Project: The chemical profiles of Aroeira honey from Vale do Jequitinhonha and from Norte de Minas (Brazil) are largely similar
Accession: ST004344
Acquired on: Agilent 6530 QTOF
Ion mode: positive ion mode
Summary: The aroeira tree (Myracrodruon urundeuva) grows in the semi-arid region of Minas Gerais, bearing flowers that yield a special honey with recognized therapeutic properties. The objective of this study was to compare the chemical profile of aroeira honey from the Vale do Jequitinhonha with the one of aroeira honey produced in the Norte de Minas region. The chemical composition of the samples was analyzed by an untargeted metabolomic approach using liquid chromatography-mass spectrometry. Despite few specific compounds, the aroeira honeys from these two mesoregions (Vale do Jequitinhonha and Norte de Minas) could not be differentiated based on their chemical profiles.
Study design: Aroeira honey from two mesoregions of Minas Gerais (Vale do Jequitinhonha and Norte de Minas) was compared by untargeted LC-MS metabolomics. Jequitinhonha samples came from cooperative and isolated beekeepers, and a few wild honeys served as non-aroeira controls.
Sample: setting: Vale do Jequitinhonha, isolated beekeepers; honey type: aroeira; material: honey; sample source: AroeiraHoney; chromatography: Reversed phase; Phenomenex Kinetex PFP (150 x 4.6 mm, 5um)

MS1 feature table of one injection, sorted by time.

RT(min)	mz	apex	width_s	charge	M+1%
11.65	412.174	1.5e3	5	-	-
11.65	165.054	1.4e3	13	-	-
11.65	207.029	1.4e3	6	-	-
11.65	262.102	1.1e3	3	-	-
11.65	289.125	1.1e3	3	-	-
11.66	537.250	4.8e3	5	1	24
11.66	227.123	4.2e3	7	-	-
11.66	261.103	3.7e3	4	-	-
11.66	133.101	1.5e3	7	-	-
11.66	209.113	1.4e3	11	-	-
11.66	532.297	1.4e3	3	-	-
11.66	315.106	1.3e3	6	-	-
11.67	186.146	1.3e3	14	-	-
11.67	321.122	1.2e3	3	-	-
11.68	102.126	2.4e3	26	-	-
11.68	273.173	1.6e3	3	-	-
11.68	325.267	1.5e3	5	-	-
11.68	281.096	1.3e3	10	-	-
11.68	119.084	1.3e3	17	-	-
11.68	149.112	1.2e3	8	-	-
11.68	287.145	1.2e3	9	-	-
11.68	441.798	1.1e3	9	-	-
11.68	389.153	1.1e3	6	-	-
11.68	318.121	2.5e3	5	-	-
11.68	432.191	2.0e3	5	-	-
11.68	277.132	1.6e3	3	-	-
11.68	308.091	1.2e3	5	-	-
11.68	143.060	1.1e3	19	-	-
11.69	373.181	3.8e3	4	1	34
11.69	414.196	2.7e3	5	2	30
11.69	446.170	2.6e3	5	1	47
11.69	353.097	2.0e3	4	-	-
11.69	286.141	2.0e3	4	-	-
11.69	116.929	1.7e3	5	-	-
11.69	789.439	1.5e3	4	-	-
11.69	352.093	1.5e3	4	-	-
11.69	317.121	1.3e3	6	-	-
11.69	111.084	1.1e3	5	-	-
11.70	410.148	5.0e3	5	1	35
11.70	243.119	2.7e3	2	-	-
11.70	455.179	2.7e3	7	1	29
11.70	240.137	1.7e3	3	-	-
11.70	114.090	1.2e3	15	-	-
11.71	336.105	1.1e3	10	-	-
11.71	447.167	1.1e3	4	-	-
11.72	455.182	2.4e3	13	1	32
11.72	109.073	2.0e3	29	-	-
11.72	450.208	1.3e3	11	-	-
11.72	335.144	1.1e3	4	-	-
11.73	331.172	1.6e3	10	-	-
11.73	273.218	1.1e3	11	-	-
11.73	315.154	3.5e3	8	-	-
11.73	167.032	1.5e3	15	-	-
11.73	133.048	1.5e3	5	-	-
11.73	448.186	1.3e3	4	-	-
11.73	223.094	1.2e3	5	-	-
11.73	261.039	1.2e3	3	-	-
11.73	309.203	1.1e3	4	-	-
11.74	158.058	1.9e3	11	-	-
11.74	273.177	1.8e3	4	-	-
11.74	245.075	1.8e3	8	-	-
11.74	317.115	1.5e3	4	-	-
11.74	128.950	1.5e3	27	-	-
11.74	198.128	1.2e3	6	-	-
11.74	147.079	1.1e3	9	-	-
11.75	393.114	4.8e3	4	-	-
11.75	313.174	2.1e3	24	-	-
11.75	123.115	1.4e3	24	-	-
11.75	289.151	1.4e3	4	-	-
11.75	311.139	1.1e3	3	-	-
11.75	241.132	1.1e3	4	-	-
11.75	111.078	1.1e3	4	-	-
11.76	344.145	1.7e3	4	-	-
11.76	355.174	1.5e3	4	-	-
11.76	295.164	1.2e3	9	-	-
11.76	447.158	1.1e3	7	-	-
11.77	469.153	2.8e3	4	-	-
11.77	217.050	2.6e3	6	-	-
11.77	232.027	2.5e3	5	-	-
11.77	394.299	1.6e3	28	-	-
11.77	299.157	1.3e3	9	-	-
11.77	218.047	1.3e3	3	-	-
11.77	307.109	1.3e3	12	-	-
11.77	386.107	1.3e3	3	-	-
11.77	325.121	1.2e3	3	-	-
11.77	123.042	1.1e3	6	-	-
11.78	321.123	4.7e3	7	1	32
11.78	250.038	4.6e3	4	-	-
11.78	107.047	3.6e3	5	-	-
11.78	379.104	3.5e3	4	-	-
11.78	363.121	3.3e3	3	-	-
11.78	175.023	3.3e3	4	-	-
11.78	943.992	3.1e3	13	-	-
11.78	221.028	2.4e3	4	-	-
11.78	368.093	2.3e3	2	-	-
11.78	211.082	2.3e3	4	-	-
11.78	365.029	1.9e3	3	-	-
11.78	105.041	1.9e3	5	-	-
11.78	359.021	1.8e3	3	-	-
11.78	371.064	1.8e3	4	-	-
11.78	331.106	1.7e3	3	-	-
11.78	136.111	1.5e3	54	-	-
11.78	185.115	1.3e3	8	-	-
11.78	306.102	1.3e3	3	-	-
11.78	323.140	1.2e3	4	-	-
11.78	415.271	1.2e3	6	-	-
11.78	293.097	1.2e3	5	-	-
11.78	221.116	1.2e3	6	-	-
11.78	376.198	1.1e3	3	-	-
11.78	353.122	1.1e3	5	-	-
11.79	234.059	4.5e3	4	-	-
11.79	288.975	3.3e3	4	-	-
11.79	237.107	3.3e3	5	-	-
11.79	235.059	2.1e3	5	-	-
11.79	233.073	2.0e3	8	-	-
11.79	194.972	1.8e3	5	-	-
11.79	341.265	1.8e3	28	-	-
11.79	248.960	1.6e3	2	-	-
11.79	151.110	1.5e3	21	-	-
11.79	236.056	1.3e3	4	-	-
11.79	142.121	1.1e3	8	-	-
11.79	384.075	1.1e3	3	-	-
11.79	354.171	1.1e3	5	-	-
11.79	262.236	4.3e3	3	-	-
11.79	291.193	3.4e3	10	1	25
11.79	195.098	1.5e3	6	-	-
11.79	225.109	1.5e3	5	-	-
11.79	427.103	1.5e3	6	-	-
11.79	287.146	1.4e3	7	-	-
11.79	385.112	1.3e3	6	-	-
11.79	358.125	1.2e3	4	-	-
11.79	251.123	1.2e3	7	-	-
11.80	148.111	4.8e3	97	-	-
11.80	289.099	3.9e3	5	-	-
11.80	176.080	2.5e3	4	-	-
11.80	207.098	2.4e3	5	-	-
11.80	253.102	2.3e3	5	-	-
11.80	153.129	1.7e3	4	-	-
11.80	194.992	1.3e3	5	-	-
11.80	477.820	1.2e3	32	-	-
11.80	442.175	1.1e3	4	-	-
11.81	209.115	3.4e3	5	-	-
11.81	315.103	2.5e3	5	-	-
11.81	111.042	2.3e3	8	-	-
11.81	179.067	1.7e3	18	-	-
11.81	121.100	1.6e3	19	-	-
11.81	198.146	1.5e3	4	-	-
11.81	305.154	1.4e3	4	-	-
11.81	210.148	1.2e3	6	-	-
11.81	425.168	1.1e3	5	-	-
11.81	198.125	1.1e3	19	-	-
11.82	181.120	3.1e3	5	-	-
11.82	382.151	2.4e3	5	1	42
11.82	163.112	2.2e3	5	-	-
11.82	325.268	1.7e3	12	-	-
11.82	425.211	1.7e3	7	-	-
11.82	271.111	1.5e3	20	-	-
11.82	149.114	1.4e3	5	-	-
11.82	265.103	1.4e3	10	-	-
11.82	325.155	1.1e3	3	-	-
11.83	246.205	3.5e3	5	-	-
11.83	243.153	2.3e3	7	-	-
11.83	270.112	2.0e3	6	-	-
11.83	149.095	1.6e3	3	-	-
11.83	136.020	1.6e3	5	-	-
11.83	282.111	1.3e3	4	-	-
11.84	316.117	3.4e3	5	-	-
11.84	154.058	1.8e3	7	-	-
11.84	317.119	1.5e3	4	-	-
11.84	283.111	1.2e3	3	-	-
11.84	341.184	1.1e3	3	-	-
11.84	361.214	1.1e3	7	-	-
11.84	412.173	4.2e3	5	-	-
11.84	454.198	2.8e3	3	-	-
11.84	352.096	1.6e3	13	-	-
11.84	201.120	1.5e3	13	-	-
11.84	355.168	1.5e3	9	-	-
11.84	349.181	1.1e3	7	-	-
11.85	270.146	2.5e3	6	-	-
11.85	348.116	2.0e3	3	-	-
11.85	425.215	1.8e3	9	-	-
11.85	348.085	1.7e3	17	-	-
11.85	100.955	1.7e3	34	-	-
11.85	116.929	1.5e3	6	-	-
11.85	138.061	1.4e3	4	-	-
11.85	436.210	1.3e3	4	-	-
11.85	143.059	1.2e3	12	-	-
11.85	331.110	1.1e3	3	-	-
11.86	275.116	3.2e3	6	-	-
11.86	122.128	1.4e3	21	-	-
11.86	151.073	1.2e3	14	-	-
11.87	581.277	3.7e3	4	-	-
11.87	369.060	2.1e3	31	-	-
11.87	257.103	1.8e3	4	-	-
11.87	128.948	1.5e3	13	-	-
11.87	255.118	1.1e3	8	-	-
11.88	365.109	3.3e3	11	-	-
11.88	405.106	1.6e3	4	-	-
11.88	441.799	1.5e3	15	-	-
11.88	421.072	1.3e3	5	-	-
11.88	111.088	1.2e3	4	-	-
11.88	361.147	1.1e3	4	-	-
11.89	253.139	3.6e3	7	1	26
11.89	228.101	1.7e3	3	-	-
11.89	304.132	1.6e3	4	-	-
11.90	223.093	1.8e3	6	-	-
11.90	293.127	3.5e3	7	-	-
11.90	213.147	2.6e3	6	-	-
11.90	348.121	2.6e3	10	-	-
11.90	235.087	1.8e3	8	-	-
11.90	376.201	1.8e3	3	-	-
11.90	265.024	1.7e3	5	-	-
11.90	137.095	1.2e3	9	-	-
11.90	321.126	1.1e3	4	-	-
11.90	365.153	1.1e3	3	-	-
11.91	331.107	1.8e3	7	-	-
11.91	249.042	1.5e3	9	-	-
11.91	146.061	1.5e3	5	-	-
11.91	393.143	1.3e3	8	-	-
11.91	135.080	1.2e3	9	-	-
11.91	201.015	1.2e3	7	-	-
11.92	121.062	3.8e3	4	-	-
11.92	441.172	2.0e3	5	-	-
11.92	163.071	1.8e3	9	-	-
11.92	456.181	1.6e3	7	-	-
11.92	279.060	1.5e3	7	-	-
11.92	119.084	1.3e3	8	-	-
11.92	127.071	1.1e3	9	-	-
11.92	271.114	1.1e3	5	-	-
11.92	138.097	1.1e3	5	-	-
11.93	455.181	4.6e3	6	1	29
11.93	249.107	3.1e3	6	-	-
11.93	376.196	2.3e3	6	-	-
11.93	348.083	2.3e3	4	-	-
11.93	427.097	1.7e3	12	-	-
11.93	261.127	1.6e3	10	-	-
11.94	209.079	2.5e3	4	-	-
11.94	349.093	2.4e3	8	-	-
11.94	150.120	1.5e3	6	-	-
11.94	477.159	1.4e3	4	-	-
11.94	121.098	1.3e3	4	-	-
11.94	170.993	1.3e3	10	-	-
11.94	221.070	1.3e3	4	-	-
11.94	247.130	1.3e3	4	-	-
11.94	238.084	1.2e3	5	-	-
11.94	207.028	1.1e3	10	-	-
11.95	130.063	2.2e3	7	-	-
11.95	193.157	1.1e3	9	-	-
11.95	237.106	1.1e3	5	-	-
11.95	405.244	2.5e3	11	-	-
11.95	244.940	1.7e3	13	-	-
11.95	261.132	1.6e3	12	-	-
11.95	181.085	1.5e3	5	-	-
11.95	112.954	1.4e3	24	-	-
11.95	361.097	1.3e3	16	-	-
11.95	421.206	1.1e3	8	-	-
11.95	309.202	1.1e3	4	-	-
11.95	135.114	1.1e3	12	-	-
11.95	273.100	1.1e3	9	-	-
11.96	367.064	4.2e3	44	1	28
11.96	121.027	3.8e3	7	-	-
11.96	220.110	3.7e3	4	-	-
11.96	445.795	3.0e3	118	-	-
11.96	245.077	1.8e3	5	-	-
11.96	109.074	1.7e3	5	-	-
11.96	146.058	1.5e3	10	-	-
11.96	261.043	1.2e3	3	-	-
11.96	148.036	1.2e3	3	-	-
11.97	120.079	2.6e3	6	-	-
11.97	257.114	2.1e3	3	-	-
11.97	176.985	1.8e3	5	-	-
11.97	449.789	1.7e3	34	-	-
11.97	363.112	1.4e3	5	-	-
11.97	251.160	1.3e3	5	-	-
11.97	133.048	1.2e3	16	-	-
11.97	299.114	1.1e3	6	-	-
11.98	297.109	2.8e3	4	-	-
11.98	200.105	1.8e3	5	-	-
11.98	201.122	1.6e3	7	-	-
11.98	305.156	1.3e3	6	-	-
11.98	458.225	1.2e3	4	-	-
11.98	291.114	1.2e3	6	-	-
11.98	227.129	1.1e3	4	-	-
11.99	450.243	4.2e3	5	-	-
11.99	313.123	3.1e3	5	1	21
11.99	428.159	1.9e3	5	-	-
11.99	158.058	1.7e3	8	-	-
11.99	431.185	1.4e3	3	-	-
11.99	265.020	1.4e3	7	-	-
11.99	273.134	1.3e3	5	-	-
11.99	267.155	1.1e3	7	-	-
12.00	476.214	2.1e3	5	2	54
12.00	348.085	2.1e3	4	-	-
12.00	143.063	1.2e3	5	-	-
12.00	209.047	1.2e3	11	-	-
12.00	116.974	1.1e3	24	-	-
12.00	367.164	4.0e3	5	-	-
12.00	353.241	2.5e3	4	-	-
12.00	170.153	1.8e3	5	-	-
12.00	355.169	1.5e3	4	-	-
12.00	186.147	1.4e3	12	-	-
12.00	255.164	1.3e3	4	-	-
12.00	263.124	1.2e3	5	-	-
12.00	195.137	1.1e3	4	-	-
12.01	355.128	4.1e3	7	1	29
12.01	118.917	3.2e3	34	-	-
12.01	223.132	2.1e3	5	-	-
12.01	198.147	1.7e3	6	-	-
12.01	317.120	1.6e3	4	-	-
12.01	287.145	1.5e3	3	-	-
12.01	298.240	1.2e3	5	-	-
12.02	158.152	3.3e3	37	-	-
12.02	158.190	1.7e3	5	-	-
12.02	150.124	1.7e3	12	-	-
12.02	319.115	1.3e3	10	-	-
12.02	111.085	1.2e3	10	-	-
12.03	379.205	1.7e3	3	-	-
12.03	625.303	1.5e3	6	-	-
12.03	269.129	1.1e3	9	-	-
12.05	160.075	4.3e3	6	-	-
12.05	265.067	3.1e3	3	-	-
12.06	205.085	2.5e3	4	-	-
12.06	371.316	1.1e3	10	-	-
12.07	323.142	2.0e3	4	-	-
12.08	137.134	2.0e3	3	-	-
12.08	325.106	1.8e3	6	-	-
12.08	127.037	1.7e3	5	-	-
12.09	371.167	1.9e3	8	-	-
12.09	232.135	1.3e3	5	-	-
12.10	299.090	2.8e3	6	-	-
12.10	151.035	2.3e3	5	-	-
12.10	227.127	1.7e3	5	-	-
12.10	221.080	1.7e3	6	-	-
12.10	103.075	1.5e3	5	-	-
12.10	141.091	1.4e3	8	-	-
12.10	233.077	1.2e3	5	-	-
12.10	313.127	1.1e3	5	-	-
12.11	330.123	4.0e3	6	-	-
12.11	375.202	1.8e3	3	-	-
12.11	115.959	1.6e3	7	-	-
12.11	323.137	1.5e3	4	-	-
12.11	182.962	4.1e3	4	-	-
12.11	168.983	4.0e3	4	-	-
12.11	133.928	3.5e3	3	-	-
12.11	330.126	3.1e3	5	-	-
12.11	131.950	3.0e3	4	-	-
12.11	185.042	2.9e3	3	-	-
12.11	391.283	2.9e3	56	-	-
12.11	139.987	2.9e3	4	-	-
12.11	130.159	2.9e3	5	-	-
12.11	263.902	2.7e3	2	-	-
12.11	138.089	2.7e3	4	-	-
12.11	140.962	2.6e3	5	-	-
12.11	197.080	2.5e3	5	-	-
12.11	111.011	2.2e3	5	-	-
12.11	171.101	2.2e3	5	-	-
12.11	261.907	2.1e3	3	-	-
12.11	195.099	2.0e3	4	-	-
12.11	127.957	1.9e3	4	-	-
12.11	174.954	1.9e3	4	-	-
12.11	199.077	1.8e3	5	-	-
12.11	101.939	1.6e3	4	-	-
12.11	130.965	1.6e3	3	-	-
12.11	138.970	1.4e3	4	-	-
12.11	239.089	1.3e3	5	-	-
12.11	411.038	1.3e3	3	-	-
12.11	135.926	1.1e3	2	-	-
12.11	118.086	1.1e3	3	-	-
12.12	115.930	2.9e3	4	-	-
12.12	439.806	2.8e3	3	-	-
12.12	114.956	2.5e3	3	-	-
12.12	240.114	2.3e3	3	-	-
12.12	102.953	2.1e3	3	-	-
12.12	218.867	2.0e3	4	-	-
12.12	105.935	1.9e3	4	-	-
12.12	331.127	1.6e3	5	-	-
